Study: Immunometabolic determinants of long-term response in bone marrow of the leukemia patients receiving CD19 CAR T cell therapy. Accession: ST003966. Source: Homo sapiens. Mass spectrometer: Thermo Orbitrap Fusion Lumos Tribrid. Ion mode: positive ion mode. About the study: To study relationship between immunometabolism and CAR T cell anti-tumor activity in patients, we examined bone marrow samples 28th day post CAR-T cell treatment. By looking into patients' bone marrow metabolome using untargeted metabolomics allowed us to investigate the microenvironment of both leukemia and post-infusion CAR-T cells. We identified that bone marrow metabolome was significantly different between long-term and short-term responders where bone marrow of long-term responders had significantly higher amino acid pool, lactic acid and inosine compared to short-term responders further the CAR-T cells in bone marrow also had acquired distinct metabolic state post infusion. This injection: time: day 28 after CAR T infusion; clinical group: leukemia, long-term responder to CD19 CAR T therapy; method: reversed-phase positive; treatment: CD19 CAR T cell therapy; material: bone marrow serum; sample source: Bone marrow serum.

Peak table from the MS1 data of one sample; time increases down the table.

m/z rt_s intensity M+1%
556.898 594 1.6e6 76
461.837 594 1.5e6 62
535.211 594 1.5e6 -
567.888 594 1.4e6 -
534.212 594 1.1e6 -
223.989 594 7.9e5 -
376.233 594 7.5e5 -
666.131 594 6.5e5 -
590.404 594 6.1e5 74
141.959 594 6.1e5 -
115.964 595 5.0e6 -
777.544 595 1.9e6 90
508.376 595 1.7e6 32
587.748 595 1.3e6 -
651.958 595 1.1e6 66
662.949 595 8.5e5 96
474.306 595 7.1e5 -
617.098 596 7.4e5 -
665.797 596 7.3e5 -
674.472 596 7.2e5 -
566.915 596 6.7e5 -
878.640 596 5.1e6 39
688.520 596 4.6e6 39
448.338 596 2.5e6 61
534.885 596 1.6e6 45
439.824 596 1.2e6 55
602.758 596 1.0e6 55
524.709 596 9.6e5 -
545.875 596 8.0e5 72
568.392 596 6.7e5 -
755.531 597 3.0e6 72
629.945 597 1.2e6 54
528.308 598 1.8e6 -
588.082 598 9.8e5 -
640.936 598 7.4e5 77
638.960 599 4.3e6 42
355.225 599 3.7e6 -
416.265 599 2.1e6 -
444.296 599 1.0e6 -
523.862 599 8.7e5 -
399.238 599 7.7e5 -
421.220 599 6.8e5 -
733.518 599 3.9e6 69
117.959 599 2.0e6 -
573.072 599 1.3e6 75
607.932 599 1.2e6 -
163.075 599 9.4e5 -
850.592 599 6.9e5 59
834.614 600 5.0e6 44
123.080 600 2.6e6 -
644.494 600 2.5e6 -
712.508 600 1.4e6 -
512.871 600 1.4e6 79
829.080 600 7.4e5 -
516.306 600 6.4e5 -
397.293 600 6.4e5 -
115.964 600 4.6e6 -
357.300 600 2.3e6 -
101.509 600 2.1e6 -
275.626 600 1.8e6 -
174.128 600 1.2e6 -
339.289 600 1.0e6 -
281.247 600 8.2e5 -
1024.735 600 8.2e5 59
702.991 600 7.1e5 53
551.242 600 6.0e5 -
711.505 601 4.1e6 70
276.125 601 1.5e6 50
544.056 601 9.5e5 -
618.922 601 7.2e5 89
236.948 601 6.2e5 -
303.232 601 3.9e6 20
621.770 601 8.4e5 -
359.151 601 6.2e5 -
499.372 602 5.2e6 47
701.559 602 2.5e6 47
980.708 602 1.3e6 -
508.144 602 1.3e6 38
645.498 602 9.9e5 -
596.909 602 9.0e5 -
501.850 602 7.0e5 -
484.254 603 4.5e6 30
100.513 603 2.6e6 -
395.207 603 2.3e6 -
312.634 603 2.2e6 -
512.285 603 2.0e6 -
124.087 603 1.5e6 -
625.259 603 1.2e6 -
489.210 603 1.1e6 -
114.017 603 1.0e6 -
814.520 603 4.8e6 -
113.017 603 2.6e6 -
108.517 603 1.3e6 -
398.105 603 1.1e6 -
454.293 603 1.1e6 -
437.207 603 1.0e6 -
689.492 604 5.0e6 58
502.174 604 4.3e6 37
501.176 604 3.8e6 -
706.523 604 3.7e6 -
